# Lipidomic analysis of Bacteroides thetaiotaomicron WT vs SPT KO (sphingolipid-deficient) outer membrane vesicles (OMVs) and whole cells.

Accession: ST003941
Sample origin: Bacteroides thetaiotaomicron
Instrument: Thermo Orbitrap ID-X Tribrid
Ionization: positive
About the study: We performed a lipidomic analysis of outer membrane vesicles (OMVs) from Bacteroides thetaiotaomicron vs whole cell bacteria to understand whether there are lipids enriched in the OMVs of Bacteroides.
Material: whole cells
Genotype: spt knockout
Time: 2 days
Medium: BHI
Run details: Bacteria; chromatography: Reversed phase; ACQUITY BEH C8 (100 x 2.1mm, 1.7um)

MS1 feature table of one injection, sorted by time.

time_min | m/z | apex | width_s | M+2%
8.22 | 1347.450 | 7.1e4 | 2 | -
8.22 | 1079.667 | 6.8e4 | 3 | -
8.22 | 1372.433 | 6.6e4 | 2 | -
8.22 | 772.951 | 6.1e4 | 4 | -
8.22 | 735.460 | 5.3e4 | 4 | -
8.22 | 804.923 | 5.3e4 | 3 | -
8.22 | 371.198 | 5.2e4 | 5 | -
8.22 | 1074.681 | 4.9e4 | 4 | -
8.22 | 1313.960 | 4.3e4 | 2 | -
8.23 | 689.973 | 2.5e5 | 3 | -
8.23 | 849.480 | 2.1e5 | 7 | -
8.23 | 712.442 | 2.1e5 | 3 | -
8.23 | 1327.071 | 2.0e5 | 2 | 39
8.23 | 718.950 | 1.8e5 | 4 | -
8.23 | 1356.958 | 1.7e5 | 3 | 26
8.23 | 1010.724 | 1.6e5 | 2 | -
8.23 | 1475.017 | 1.5e5 | 2 | 37
8.23 | 1032.706 | 1.4e5 | 2 | -
8.23 | 1021.715 | 1.4e5 | 3 | -
8.23 | 770.928 | 1.1e5 | 3 | -
8.23 | 1036.208 | 1.1e5 | 2 | -
8.23 | 1048.180 | 9.3e4 | 3 | -
8.23 | 732.451 | 7.9e4 | 3 | -
8.23 | 1361.947 | 7.8e4 | 3 | -
8.23 | 888.401 | 7.7e4 | 9 | -
8.23 | 1379.442 | 7.4e4 | 2 | -
8.23 | 768.480 | 6.4e4 | 3 | -
8.23 | 1025.216 | 5.8e4 | 2 | -
8.23 | 1347.952 | 5.6e4 | 2 | -
8.23 | 1382.945 | 5.3e4 | 2 | -
8.23 | 1498.003 | 5.2e4 | 2 | -
8.23 | 1061.682 | 5.2e4 | 3 | -
8.23 | 1353.458 | 5.1e4 | 2 | -
8.23 | 1420.926 | 4.9e4 | 2 | -
8.23 | 793.945 | 4.2e4 | 2 | -
8.23 | 1332.026 | 2.5e5 | 2 | 37
8.23 | 697.955 | 2.5e5 | 3 | -
8.23 | 1340.991 | 2.3e5 | 2 | -
8.23 | 1378.939 | 1.5e5 | 3 | -
8.23 | 1347.992 | 1.4e5 | 2 | -
8.23 | 705.949 | 1.4e5 | 4 | -
8.23 | 837.446 | 1.2e5 | 7 | -
8.23 | 1029.700 | 1.2e5 | 3 | -
8.23 | 550.483 | 1.1e5 | 3 | -
8.23 | 1310.044 | 1.0e5 | 2 | -
8.23 | 765.943 | 8.8e4 | 3 | -
8.23 | 1043.697 | 8.3e4 | 3 | -
8.23 | 1384.956 | 8.1e4 | 3 | -
8.23 | 700.964 | 8.0e4 | 2 | -
8.23 | 917.468 | 7.9e4 | 7 | -
8.23 | 1382.447 | 7.8e4 | 2 | -
8.23 | 710.462 | 7.6e4 | 5 | -
8.23 | 713.579 | 7.5e4 | 2 | -
8.23 | 674.499 | 7.3e4 | 3 | -
8.23 | 750.450 | 7.2e4 | 4 | -
8.23 | 1371.455 | 6.5e4 | 2 | -
8.23 | 849.387 | 6.4e4 | 6 | -
8.23 | 771.477 | 5.7e4 | 3 | -
8.23 | 855.403 | 5.3e4 | 9 | -
8.23 | 773.937 | 5.2e4 | 6 | -
8.23 | 1375.439 | 5.1e4 | 2 | -
8.23 | 786.937 | 5.0e4 | 3 | -
8.23 | 1364.451 | 4.9e4 | 2 | -
8.23 | 840.420 | 4.7e4 | 7 | -
8.23 | 1077.690 | 4.7e4 | 2 | -
8.23 | 496.421 | 4.7e4 | 26 | -
8.23 | 800.438 | 4.5e4 | 8 | -
8.23 | 1047.207 | 4.4e4 | 3 | -
8.23 | 941.404 | 4.2e4 | 5 | -
8.24 | 823.431 | 1.7e5 | 6 | -
8.24 | 829.448 | 1.2e5 | 7 | -
8.24 | 370.696 | 1.0e5 | 5 | -
8.24 | 734.958 | 9.3e4 | 3 | -
8.24 | 1362.972 | 8.5e4 | 2 | -
8.24 | 855.497 | 7.1e4 | 7 | -
8.24 | 905.434 | 5.1e4 | 7 | -
8.24 | 891.418 | 5.0e4 | 7 | -
8.24 | 812.414 | 4.7e4 | 7 | -
8.25 | 775.476 | 1.2e5 | 5 | -
8.25 | 843.463 | 6.6e4 | 6 | -
8.25 | 767.478 | 6.5e4 | 4 | -
8.25 | 865.419 | 6.3e4 | 8 | -
8.25 | 1039.214 | 5.4e4 | 2 | -
8.25 | 778.451 | 5.4e4 | 8 | -
8.25 | 628.552 | 5.0e4 | 2 | -
8.25 | 595.437 | 1.1e5 | 2 | -
8.25 | 393.699 | 5.1e4 | 7 | -
8.25 | 918.472 | 5.0e4 | 6 | -
8.26 | 593.476 | 1.3e5 | 3 | -
8.26 | 830.451 | 5.1e4 | 7 | -
8.27 | 576.499 | 1.6e5 | 3 | -
8.27 | 1093.899 | 1.7e5 | 3 | 36
8.28 | 626.216 | 7.5e4 | 2 | -
8.28 | 668.619 | 7.3e4 | 3 | -
8.28 | 611.420 | 5.7e4 | 3 | -
8.28 | 1105.919 | 4.3e4 | 3 | -
8.29 | 597.404 | 1.0e5 | 3 | -
8.29 | 967.758 | 6.5e4 | 6 | -
8.29 | 520.436 | 1.3e5 | 3 | -
8.29 | 571.505 | 9.9e4 | 3 | -
